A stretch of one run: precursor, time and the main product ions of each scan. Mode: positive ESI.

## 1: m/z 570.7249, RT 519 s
570.7221;1.000,346.7886;0.115,200.9522;0.112,479.7418;0.095,352.7977;0.088,563.2144;0.086,568.5647;0.083,399.0034;0.081,336.9235;0.076,505.7614;0.076,
282.2805;0.073,333.8374;0.073,279.1293;0.066,402.7360;0.066,482.7606;0.066,285.3060;0.064,301.2378;0.064,547.3738;0.064

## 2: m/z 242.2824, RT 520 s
184.8952;1.000,216.1288;0.588,85.1081;0.529,179.9779;0.431

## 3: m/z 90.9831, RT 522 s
88.0134;1.000

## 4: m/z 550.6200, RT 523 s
298.3533;1.000,384.7441;0.487,510.8191;0.450,190.8910;0.412,530.5441;0.387,252.2731;0.350,264.2754;0.350,404.7574;0.350,436.8039;0.350,138.1332;0.337,
226.9543;0.337,284.8170;0.325,300.3470;0.300,384.7101;0.300,247.8919;0.287,447.7056;0.287,184.8931;0.275,250.8897;0.275

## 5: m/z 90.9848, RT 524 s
89.0086;1.000,88.1153;0.816,79.0079;0.553,88.0186;0.421

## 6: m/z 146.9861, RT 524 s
123.9698;1.000,146.9873;0.332,133.9667;0.076,121.9710;0.070,128.0460;0.050,130.0296;0.046,122.9748;0.044,144.9900;0.034

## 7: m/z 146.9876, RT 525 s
123.9701;1.000,146.9861;0.271,133.9661;0.137,121.9704;0.127,122.9735;0.060,123.9485;0.045

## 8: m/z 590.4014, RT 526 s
590.4019;1.000,587.5522;0.961,588.5536;0.521,264.2709;0.288,588.8893;0.230,576.5704;0.183,388.8561;0.162,424.7367;0.139,184.8887;0.136,252.2660;0.110,
290.9728;0.105,455.8565;0.094,86.1041;0.092,213.0425;0.089,138.0611;0.081,197.1082;0.081,226.9539;0.081,190.9061;0.079

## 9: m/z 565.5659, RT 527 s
282.2852;1.000,310.3147;0.659,565.5729;0.608,158.9684;0.339,283.2836;0.323,226.9531;0.245,563.3663;0.205,300.3069;0.197,327.3381;0.195,284.8176;0.160,
281.2988;0.152,311.3170;0.101,309.3306;0.099,538.5570;0.096,184.8986;0.093,352.8059;0.093,286.8004;0.083,562.5657;0.080

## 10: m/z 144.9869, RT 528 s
121.9721;1.000,144.9849;0.358,131.9672;0.163,123.9700;0.074,122.9749;0.034,115.9653;0.026,116.9777;0.024,124.0013;0.018

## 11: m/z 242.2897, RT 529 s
242.2872;1.000,184.8913;0.108,81.0674;0.071,168.0307;0.043

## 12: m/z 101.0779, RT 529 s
101.0778;1.000,98.0130;0.202,83.0921;0.066,97.9925;0.049

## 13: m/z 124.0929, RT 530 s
124.0925;1.000,83.0678;0.022

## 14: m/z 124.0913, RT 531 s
124.0922;1.000,84.0520;0.012,82.0781;0.008,115.9722;0.008,77.0465;0.006,116.9721;0.006

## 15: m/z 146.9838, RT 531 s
123.9707;1.000,146.9855;0.222,133.9638;0.143,124.9724;0.091,125.9709;0.039,122.9693;0.036,121.9732;0.028,118.9719;0.021,144.9866;0.021

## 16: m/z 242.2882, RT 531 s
242.2852;1.000,107.9731;0.116,136.0507;0.095,170.1553;0.092,175.0805;0.083,82.9530;0.065,233.8906;0.065,99.1254;0.060,188.0709;0.060,157.1133;0.051

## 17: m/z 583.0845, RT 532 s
248.8661;1.000,284.8221;0.985,184.8932;0.898,117.0968;0.594,80.9568;0.536,353.8049;0.507,285.8248;0.435,563.3961;0.435,224.8070;0.406,446.8163;0.406,
162.8875;0.391,344.7940;0.362,369.8099;0.362,371.1715;0.362,580.5608;0.362,208.9110;0.348,281.2677;0.348,185.8923;0.333

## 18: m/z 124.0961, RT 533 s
124.0927;1.000,115.9730;0.014,102.9614;0.012,83.0676;0.011

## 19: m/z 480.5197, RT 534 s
480.5130;1.000,459.7211;0.086,184.8967;0.082,285.0224;0.079,203.0679;0.075,302.8324;0.065,123.1257;0.063,272.1472;0.061,456.1357;0.059,316.0767;0.056,
364.8971;0.056,282.1544;0.050,297.8968;0.050,133.0866;0.048,352.0364;0.044,228.2374;0.042,312.0325;0.042,226.9606;0.040

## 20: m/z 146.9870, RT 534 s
123.9707;1.000,146.9867;0.258,133.9634;0.074,118.9685;0.049

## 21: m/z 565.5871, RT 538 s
310.3134;1.000,282.2809;0.754,299.3086;0.245,309.3267;0.226,327.3387;0.203,281.2978;0.173,283.2900;0.168,311.3162;0.159,226.9531;0.107,563.3723;0.074,
90.9838;0.061,352.8069;0.059,158.9711;0.052,294.2878;0.052,312.3218;0.042,284.8215;0.041,328.3458;0.039,412.2826;0.036

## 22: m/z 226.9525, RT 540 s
90.9839;1.000,158.9702;0.523,182.9034;0.070,184.2051;0.070,143.9605;0.051,141.0037;0.046,219.0632;0.042,117.9854;0.037,136.0418;0.037,145.9594;0.035

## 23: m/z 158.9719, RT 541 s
90.9835;1.000,102.0984;0.117

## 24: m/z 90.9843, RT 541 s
88.0107;1.000,79.0059;0.380

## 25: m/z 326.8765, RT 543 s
90.9835;1.000,190.9103;0.134,233.9198;0.125,158.9696;0.108,281.9083;0.097,240.1329;0.082,121.0295;0.077,263.8909;0.074,284.9169;0.074,116.9810;0.068,
266.2631;0.068,131.0622;0.065,184.8938;0.065,314.1871;0.065,204.8746;0.062,91.9898;0.060,159.9742;0.060,238.8826;0.051

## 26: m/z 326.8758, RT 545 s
90.9833;1.000,158.9692;0.536,251.9171;0.101,325.1977;0.082,115.9694;0.071,208.9077;0.071,190.8900;0.069,325.2259;0.066,112.1252;0.062,258.1156;0.055,
80.9562;0.048,279.9087;0.048,222.8616;0.046,126.8840;0.043,135.1217;0.043,160.9156;0.043,235.8987;0.043,281.8997;0.043

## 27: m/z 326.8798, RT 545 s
90.9835;1.000,158.9694;0.798,284.8193;0.166,263.8967;0.128,210.8848;0.125,251.9165;0.125,160.9706;0.122,233.0349;0.080,195.1738;0.077,233.8934;0.077,
256.8920;0.071,258.9613;0.068,185.8858;0.065,229.8956;0.065,262.8962;0.062,159.9717;0.059,213.0128;0.056,264.2499;0.056

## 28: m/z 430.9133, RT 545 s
226.9553;1.000,90.9821;0.281,429.3754;0.131,165.0905;0.113,217.1621;0.113,184.8125;0.107,183.0003;0.084,158.9511;0.078,158.9661;0.078,266.2615;0.078,
226.8862;0.069,182.8963;0.066,255.1826;0.066,429.2557;0.066,262.8304;0.063,414.2995;0.063,343.7729;0.060,387.9752;0.060

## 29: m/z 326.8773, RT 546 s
90.9834;1.000,158.9679;0.429,261.8935;0.115,180.9259;0.100,108.9966;0.071,158.0606;0.068,281.9074;0.068,273.2426;0.061,132.0058;0.059,190.0184;0.056,
262.9020;0.056,256.9023;0.054,135.1226;0.051,225.1053;0.051,325.2758;0.049,325.3089;0.049,91.9872;0.046,302.1844;0.044

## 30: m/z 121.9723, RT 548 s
121.9720;1.000,119.5216;0.154,76.6848;0.092,109.5212;0.085

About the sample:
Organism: Homo sapiens
Mass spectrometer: impact
Study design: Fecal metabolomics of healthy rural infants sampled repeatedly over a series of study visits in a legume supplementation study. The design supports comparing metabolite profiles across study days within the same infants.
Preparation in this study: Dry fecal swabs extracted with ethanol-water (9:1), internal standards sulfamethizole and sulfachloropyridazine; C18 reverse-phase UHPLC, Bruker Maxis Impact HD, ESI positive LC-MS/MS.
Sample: clinical group: healthy; method: C18 reverse phase, ESI positive, Maxis Impact HD; time: day 2; material: feces; extract: ethanol-water (9:1)
Title: Malawi Legume Study
MassIVE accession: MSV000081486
